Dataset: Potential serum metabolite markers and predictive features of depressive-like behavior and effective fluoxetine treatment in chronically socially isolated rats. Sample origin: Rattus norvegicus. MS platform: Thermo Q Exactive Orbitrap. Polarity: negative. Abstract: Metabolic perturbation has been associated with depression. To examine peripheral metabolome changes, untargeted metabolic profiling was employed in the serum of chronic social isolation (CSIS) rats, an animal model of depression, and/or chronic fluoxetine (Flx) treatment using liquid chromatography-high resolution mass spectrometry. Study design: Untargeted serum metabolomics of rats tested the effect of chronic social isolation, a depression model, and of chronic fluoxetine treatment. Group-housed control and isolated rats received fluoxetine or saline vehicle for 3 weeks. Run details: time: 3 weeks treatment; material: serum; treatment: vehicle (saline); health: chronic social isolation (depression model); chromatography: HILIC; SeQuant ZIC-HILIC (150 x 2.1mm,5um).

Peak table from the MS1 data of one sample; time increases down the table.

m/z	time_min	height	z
338.0904	8.61	4.7e4	-
89.0017	8.61	4.5e4	-
265.1477	8.61	4.2e4	-
131.0474	8.61	4.2e4	-
114.0209	8.61	3.8e4	-
78.9862	8.61	3.1e4	-
292.1401	8.61	3.1e4	-
162.0500	8.61	3.0e4	-
191.0566	8.61	3.0e4	-
173.0826	8.61	2.4e4	-
236.1055	8.61	2.3e4	-
100.0049	8.61	2.2e4	-
165.0413	8.61	2.1e4	-
98.0259	8.61	2.1e4	-
202.1092	8.61	1.9e4	-
232.0466	8.61	1.9e4	-
95.0147	8.61	1.4e4	-
147.0310	8.67	3.4e5	-
75.0089	8.67	3.1e5	-
231.9318	8.67	2.5e5	-
117.0206	8.67	1.8e5	-
66.0097	8.67	7.0e4	-
157.0508	8.67	6.4e4	-
157.0157	8.67	6.2e4	-
89.0034	8.67	5.8e4	-
285.0311	8.67	3.0e4	-
135.9721	8.67	2.7e4	-
144.0677	8.67	2.7e4	-
130.0521	8.67	2.5e4	-
173.0464	8.67	2.1e4	-
125.0256	8.67	2.0e4	-
229.9373	8.67	2.0e4	-
409.2361	8.67	1.9e4	-
189.0774	8.67	1.8e4	-
127.9406	8.67	1.6e4	-
149.0255	8.67	1.4e4	-
86.0001	8.72	2.3e5	-
315.0931	8.72	6.2e4	-
187.9426	8.72	4.7e4	-
115.0049	8.72	2.7e4	-
127.0413	8.72	1.5e4	-
851.6276	8.78	1.1e5	-
171.9478	8.78	5.9e4	-
162.8950	8.78	4.6e4	-
430.1728	8.78	3.2e4	-
128.9609	8.78	1.8e4	-
112.0166	8.78	1.7e4	-
103.0411	8.83	4.4e5	-
855.6602	8.83	4.3e5	1
276.0172	8.83	3.7e5	-
829.6442	8.83	1.8e5	-
137.1056	8.83	1.7e5	-
361.1069	8.83	1.1e5	-
182.9975	8.83	1.0e5	-
120.0137	8.83	7.8e4	-
220.0829	8.83	7.1e4	-
227.1405	8.83	3.4e4	-
82.9464	8.83	2.0e4	-
775.5968	8.89	2.4e5	1
773.5815	8.89	1.8e5	-
175.0367	8.89	1.6e5	-
831.6584	8.89	1.0e5	-
190.1092	8.89	1.0e5	-
140.9873	8.89	7.9e4	-
803.6283	8.89	7.0e4	-
846.6784	8.89	2.5e4	-
300.0392	8.94	5.1e5	-
182.0137	8.94	1.2e5	-
132.0314	8.94	1.1e5	-
89.0359	8.94	3.3e4	-
143.0719	8.94	3.2e4	-
88.0046	8.94	2.2e4	-
75.0089	9.00	2.7e5	-
230.9970	9.00	7.0e4	-
198.0235	9.00	6.2e4	-
187.0982	9.00	2.7e4	-
130.0602	9.00	2.6e4	-
652.4559	9.05	4.3e5	-
378.2413	9.05	3.3e5	-
180.0344	9.05	1.8e5	-
146.0469	9.05	5.2e4	-
127.0162	9.05	3.5e4	-
93.0099	9.05	3.3e4	-
60.1500	9.10	3.7e5	-
266.0880	9.10	3.5e5	-
632.3573	9.10	3.4e5	-
612.3879	9.10	3.0e5	-
63.1525	9.10	2.2e5	-
310.1141	9.10	1.2e5	-
163.0623	9.10	7.9e4	-
62.7044	9.10	7.8e4	-
159.0672	9.10	3.3e4	-
205.0721	9.10	3.1e4	-
506.3250	9.16	5.0e5	-
608.3575	9.16	2.1e5	-
552.3315	9.16	1.1e5	-
62.9284	9.16	9.5e4	-
279.2325	9.16	8.1e4	-
135.0859	9.22	3.0e5	-
562.3158	9.22	2.7e5	-
60.2615	9.22	1.3e5	-
256.0594	9.22	1.3e5	-
152.9873	9.22	1.2e5	-
126.0321	9.22	2.6e4	-
60.0378	9.27	4.6e5	-
255.2329	9.27	3.1e5	-
478.2936	9.27	2.4e5	-
720.3929	9.27	2.3e5	-
544.3176	9.27	1.7e5	-
494.3255	9.27	7.6e4	-
92.0076	9.27	5.0e4	-
62.0390	9.27	3.6e4	-
604.3254	9.33	3.4e5	1
466.2933	9.33	2.9e5	-
83.0254	9.33	8.0e4	-
150.9989	9.33	6.2e4	-
89.0345	9.33	4.3e4	-
138.0208	9.33	3.4e4	-
578.3019	9.38	5.3e5	1
544.3355	9.38	5.2e5	-
452.2781	9.38	4.6e5	-
378.2414	9.38	3.9e5	1
313.0562	9.38	3.0e5	-
380.2572	9.38	1.2e5	-
734.3654	9.38	9.2e4	-
89.0153	9.38	6.0e4	-
125.8744	9.44	3.7e5	-
570.2965	9.44	3.2e5	-
207.8375	9.44	2.8e5	-
205.8403	9.44	2.4e5	-
127.8715	9.44	2.1e5	-
546.2956	9.44	1.5e5	-
203.7996	9.44	1.4e5	-
738.3978	9.44	6.7e4	-
214.9508	9.49	4.3e5	-
341.8943	9.49	3.6e5	-
339.8977	9.49	3.4e5	-
303.9207	9.49	3.3e5	-
215.0082	9.49	1.6e5	-
215.0649	9.49	1.6e5	-
216.9440	9.49	1.5e5	-
376.0392	9.55	4.3e5	-
323.0363	9.55	3.6e5	-
321.0387	9.55	3.4e5	-
85.0299	9.55	3.2e5	-
165.0412	9.55	2.9e5	-
374.0423	9.55	2.5e5	-
537.0458	9.55	2.2e5	-
268.0362	9.55	1.7e5	-
217.1153	9.55	1.5e5	-
91.9744	9.55	1.1e5	-
215.1182	9.60	3.8e5	-
285.0612	9.60	3.2e5	-
215.0566	9.60	2.2e5	-
214.9975	9.60	1.8e5	-
482.0456	9.60	1.6e5	-
174.8405	9.60	1.4e5	-
215.0741	9.60	1.2e5	-
162.8331	9.60	1.1e5	-
215.0597	9.60	9.0e4	-
72.9432	9.65	5.1e5	-
130.0885	9.65	4.4e5	-
133.0154	9.65	4.4e5	-
128.0366	9.65	2.9e5	-
292.1402	9.65	2.9e5	-
197.0226	9.65	2.0e5	-
213.0175	9.65	1.5e5	-
158.0832	9.65	1.0e5	-
96.9230	9.65	9.8e4	-
113.0006	9.65	3.8e4	-
183.0034	9.71	4.5e5	-
82.9545	9.71	3.6e5	-
136.8643	9.71	2.0e5	-
170.8342	9.71	2.0e5	-
328.1166	9.71	1.5e5	-
131.0725	9.71	1.4e5	-
117.0571	9.71	1.4e5	-
84.9517	9.71	1.2e5	-
160.8502	9.71	1.1e5	-
168.8371	9.71	1.0e5	-
160.8361	9.71	1.0e5	-
233.0433	9.71	8.8e4	-
159.8461	9.71	7.6e4	-
114.0209	9.71	4.1e4	-
313.0974	9.76	4.6e5	-
349.0024	9.76	3.3e5	-
82.9723	9.76	2.8e5	-
299.9854	9.76	2.8e5	-
155.8668	9.76	2.2e5	-
135.8959	9.76	1.5e5	-
173.9982	9.76	1.2e5	-
172.8310	9.76	1.0e5	-
178.0517	9.76	8.9e4	-
311.0440	9.76	7.8e4	-
136.8928	9.81	4.1e5	-
153.8696	9.81	3.4e5	-
192.0521	9.81	1.4e5	-
172.8431	9.81	7.8e4	-
100.9346	9.81	6.2e4	-
259.8160	9.87	4.7e5	-
75.0089	9.87	4.4e5	-
511.0548	9.87	2.7e5	-
411.1230	9.87	2.2e5	-
202.1091	9.87	2.1e5	-
257.0548	9.87	2.1e5	-
227.1042	9.87	1.6e5	-
509.0393	9.87	1.1e5	-
217.1196	9.87	7.6e4	-
96.0099	9.87	5.4e4	-
89.0332	9.87	5.4e4	-
339.8976	9.92	3.9e5	-
275.0539	9.92	3.6e5	-
134.8663	9.92	3.5e5	-
86.0001	9.92	2.7e5	-
102.9579	9.92	1.3e5	-
255.0241	9.98	1.2e5	-
541.3337	9.98	5.7e4	-
248.0539	10.03	5.3e5	-
188.0935	10.03	4.7e5	-
293.1143	10.03	4.6e5	-
102.0571	10.03	1.7e5	-
367.1051	10.03	1.6e5	-
129.0682	10.03	1.2e5	-
340.9602	10.03	1.1e5	-
89.0344	10.03	9.6e4	-
332.1117	10.03	8.6e4	-
179.0677	10.08	4.0e5	-
73.0296	10.08	3.0e5	-
267.0718	10.08	2.7e5	-
224.9736	10.08	2.1e5	-
178.9926	10.08	1.9e5	-
122.0259	10.08	1.5e5	-
179.0697	10.08	1.3e5	-
179.0305	10.08	1.1e5	-
342.9571	10.08	9.2e4	-
243.1350	10.08	8.7e4	-
198.0235	10.08	7.2e4	-
159.0671	10.08	5.4e4	-
83.0143	10.14	4.8e5	-
362.1096	10.14	3.5e5	-
115.0414	10.14	3.4e5	-
99.0097	10.14	2.8e5	-
107.0362	10.14	2.0e5	-
138.0573	10.14	2.0e5	-
300.0759	10.14	1.9e5	-
97.0304	10.14	1.7e5	-
99.0461	10.14	1.6e5	-
129.0206	10.14	1.5e5	-
87.0457	10.14	1.4e5	-
60.0170	10.14	1.2e5	-
272.0976	10.14	1.0e5	-
221.0306	10.14	9.1e4	-
133.0518	10.14	8.9e4	-
319.9837	10.14	8.5e4	-
255.0721	10.14	7.9e4	-
92.9756	10.14	7.7e4	-
111.0102	10.14	6.8e4	-
223.0268	10.14	6.4e4	-
82.0303	10.14	6.3e4	-
172.0179	10.14	5.6e4	-
366.1086	10.14	4.6e4	-
88.0046	10.14	4.2e4	-
103.0411	10.19	5.3e5	-
342.0827	10.19	5.1e5	-
117.0207	10.19	3.8e5	-
129.0570	10.19	3.6e5	-
293.0489	10.19	2.4e5	-
306.9991	10.19	2.0e5	-
193.0359	10.19	1.6e5	-
72.9932	10.19	1.6e5	-
308.9962	10.19	1.3e5	-
132.0315	10.19	7.4e4	-
137.0255	10.19	7.4e4	-
124.0086	10.19	7.0e4	-
195.0517	10.19	6.9e4	-
141.0204	10.19	6.8e4	-
253.0564	10.19	6.6e4	-
166.0156	10.19	2.8e4	-
315.0932	10.24	4.9e5	-
277.0507	10.24	4.7e5	-
128.9343	10.24	4.0e5	-
89.0280	10.24	3.6e5	-
285.0826	10.24	3.3e5	-
302.0727	10.24	3.3e5	-
118.9054	10.24	1.9e5	-
120.0137	10.24	1.8e5	-
219.0151	10.24	9.1e4	-
329.1088	10.24	8.9e4	-
130.9311	10.24	6.8e4	-
103.0047	10.24	4.2e4	-
102.9579	10.30	2.0e5	-
116.9085	10.30	1.8e5	-
140.9873	10.30	1.1e5	-
115.0049	10.30	1.0e5	-
137.0351	10.30	7.6e4	-
160.8978	10.30	6.9e4	-
96.0100	10.30	6.7e4	-
120.9025	10.30	6.4e4	-
172.9587	10.30	6.0e4	-
162.8949	10.30	5.5e4	-
104.9550	10.30	5.5e4	-
156.0676	10.30	3.7e4	-
230.9971	10.30	2.3e4	-
164.8370	10.35	2.4e5	-
155.8752	10.35	1.7e5	-
157.8728	10.35	1.1e5	-
92.9287	10.35	9.0e4	-
94.9258	10.35	5.4e4	-
158.8476	10.35	5.0e4	-
119.9483	10.35	4.3e4	-
174.0415	10.35	3.6e4	-
159.8704	10.35	3.3e4	-
205.0359	10.35	3.1e4	-
183.0054	10.35	2.3e4	-
121.9453	10.35	1.8e4	-
565.3339	10.35	1.5e4	-
132.8691	10.41	4.6e5	-
134.8663	10.41	3.0e5	-
130.0521	10.41	1.2e5	-
187.8617	10.41	1.0e5	-
73.9707	10.41	8.8e4	-
83.0255	10.41	7.5e4	-
126.0209	10.41	2.4e4	-
138.8613	10.41	2.3e4	-
221.9032	10.41	2.2e4	-
187.9425	10.46	2.6e5	-
190.9292	10.46	2.3e5	-
232.9313	10.46	1.6e5	1
146.9398	10.46	1.1e5	-
229.9373	10.46	8.8e4	-
235.9264	10.46	8.6e4	-
347.0748	10.46	7.4e4	-
170.8341	10.46	7.3e4	-
84.9517	10.46	6.0e4	-
186.9347	10.46	4.3e4	-
357.1037	10.46	4.0e4	-
168.8372	10.46	3.9e4	-
172.8308	10.46	3.5e4	-
469.7804	10.46	3.5e4	-
146.9240	10.46	3.0e4	-
203.9372	10.46	2.6e4	-
138.0319	10.46	2.4e4	-
248.9217	10.46	2.4e4	-
94.9728	10.46	2.2e4	-
157.9322	10.46	2.2e4	-
194.9247	10.46	2.2e4	-
188.9427	10.46	2.1e4	-
275.9576	10.46	1.7e4	-
126.9063	10.46	1.6e4	-
249.9422	10.46	1.5e4	-
109.0421	10.46	1.1e4	-
110.0010	10.46	1.1e4	-
90.9340	10.46	9.0e3	-
99.9268	10.51	4.6e5	-
132.0679	10.51	3.8e5	-
136.8928	10.51	3.4e5	-
98.9500	10.51	2.6e5	-
188.9504	10.51	2.5e5	-
171.9479	10.51	2.3e5	-
101.9348	10.51	2.1e5	-
220.0079	10.51	1.9e5	-
173.9634	10.51	1.8e5	-
145.9248	10.51	1.4e5	-
117.9301	10.51	1.3e5	-
155.9530	10.51	1.1e5	-
146.9671	10.51	1.0e5	-
66.0097	10.51	1.0e5	-
201.9582	10.51	9.5e4	-
278.1244	10.51	7.6e4	-
233.9300	10.51	7.2e4	-
208.9351	10.51	6.3e4	-
229.9526	10.51	6.3e4	-
128.9299	10.51	6.1e4	-
192.9891	10.51	5.8e4	-
96.9610	10.51	4.9e4	-
114.9354	10.51	4.5e4	-
245.9473	10.51	3.6e4	-
271.0670	10.51	3.4e4	-
174.9569	10.51	3.3e4	-
146.9842	10.51	2.1e4	-
142.9451	10.51	2.1e4	-
125.9302	10.51	2.1e4	-
224.0781	10.51	2.1e4	-
129.9374	10.51	2.0e4	-
148.9921	10.51	1.9e4	-
232.9252	10.51	1.6e4	-
188.0005	10.51	1.6e4	-
136.0371	10.51	1.2e4	-
289.9735	10.57	5.3e5	-
136.0343	10.57	3.7e5	-
111.0214	10.57	2.0e5	-
157.0127	10.57	1.0e5	-
244.9683	10.57	1.0e5	-
221.0126	10.57	7.2e4	-
203.0181	10.57	6.0e4	-
254.0343	10.57	5.8e4	-
118.9255	10.57	3.9e4	-
93.0102	10.57	3.3e4	-
154.9485	10.57	2.8e4	-
102.9500	10.57	2.3e4	-
